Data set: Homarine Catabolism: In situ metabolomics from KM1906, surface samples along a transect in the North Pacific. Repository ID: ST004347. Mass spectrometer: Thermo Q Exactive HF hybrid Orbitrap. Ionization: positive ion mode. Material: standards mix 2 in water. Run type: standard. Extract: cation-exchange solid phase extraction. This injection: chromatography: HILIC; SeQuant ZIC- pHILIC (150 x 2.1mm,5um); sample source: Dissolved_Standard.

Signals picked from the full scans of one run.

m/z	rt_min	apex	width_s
208.170	3.87	2.7e4	44
104.037	3.87	2.0e4	5
126.091	3.88	6.2e4	51
170.027	3.88	3.8e4	20
128.107	3.88	2.1e4	13
176.092	3.90	7.6e4	36
113.035	3.90	4.1e4	17
73.085	3.91	2.1e4	20
384.358	3.93	3.5e4	84
150.027	3.93	2.0e4	24
240.232	3.93	2.0e4	9
172.153	3.94	4.0e4	24
236.113	3.94	3.1e4	31
198.025	3.94	3.1e4	12
156.998	3.96	1.1e5	20
141.113	3.96	9.0e4	5
294.952	3.96	8.8e4	47
168.069	3.96	6.3e4	8
102.128	3.96	6.1e4	96
335.978	3.96	5.5e4	37
342.107	3.96	5.0e4	27
315.301	3.96	4.5e4	37
212.061	3.96	4.1e4	52
367.094	3.96	3.9e4	29
312.229	3.96	3.2e4	24
139.050	3.96	3.0e4	32
166.069	3.96	2.9e4	15
167.107	3.96	2.2e4	9
211.108	3.96	2.2e4	21
170.154	3.96	2.1e4	14
206.139	3.97	1.1e5	5
96.045	3.97	5.8e4	37
436.342	3.97	5.2e4	50
388.212	3.97	3.9e4	12
244.264	3.97	3.6e4	26
474.894	3.97	2.9e4	20
438.379	3.97	2.5e4	8
250.128	3.97	2.2e4	34
421.335	3.97	2.2e4	5
144.081	3.97	2.2e4	9
119.061	3.99	1.3e5	32
80.050	3.99	1.0e5	40
198.128	3.99	2.5e4	22
475.297	3.99	2.5e4	13
374.020	4.00	8.4e4	34
189.113	4.00	5.9e4	94
84.058	4.00	4.4e4	7
79.042	4.00	3.4e4	34
69.045	4.00	3.1e4	37
396.916	4.00	3.0e4	27
149.060	4.00	2.6e4	39
362.984	4.00	2.5e4	9
216.095	4.02	4.2e4	72
346.071	4.02	2.1e4	13
318.028	4.03	4.0e4	42
125.037	4.05	1.1e5	34
229.068	4.05	7.8e4	34
246.243	4.05	3.0e4	17
151.097	4.05	2.4e4	25
357.099	4.05	2.4e4	28
124.399	4.06	3.1e4	12
116.127	4.06	2.1e4	16
71.069	4.06	2.1e4	8
493.018	4.09	2.9e4	18
233.040	4.11	9.9e4	43
261.121	4.11	5.4e4	27
123.681	4.11	3.5e4	24
212.033	4.11	3.3e4	36
190.126	4.11	2.6e4	12
262.144	4.11	2.2e4	12
196.133	4.12	2.1e4	13
322.910	4.14	2.6e4	12
209.154	4.16	2.4e4	16
139.018	4.17	3.4e4	79
219.047	4.17	2.2e4	18
193.095	4.17	2.1e4	17
108.045	4.19	2.0e4	6
230.085	4.22	2.5e4	28
213.094	4.22	2.3e4	20
709.515	4.22	2.2e4	11
297.041	4.22	2.2e4	15
286.213	4.23	3.2e4	50
255.022	4.23	2.2e4	28
191.111	4.25	2.5e4	15
75.094	4.25	2.3e4	13
138.066	4.26	3.4e4	67
109.076	4.26	2.0e4	14
227.262	4.28	3.6e4	41
156.991	4.28	3.0e4	43
126.046	4.29	8.7e4	26
84.058	4.29	2.6e4	17
108.081	4.29	2.3e4	10
77.039	4.29	2.3e4	21
394.352	4.29	2.2e4	13
134.063	4.31	5.9e4	67
477.108	4.31	3.4e4	23
88.051	4.31	3.1e4	37
158.118	4.31	2.4e4	22
493.017	4.32	2.7e4	11
540.067	4.32	2.3e4	23
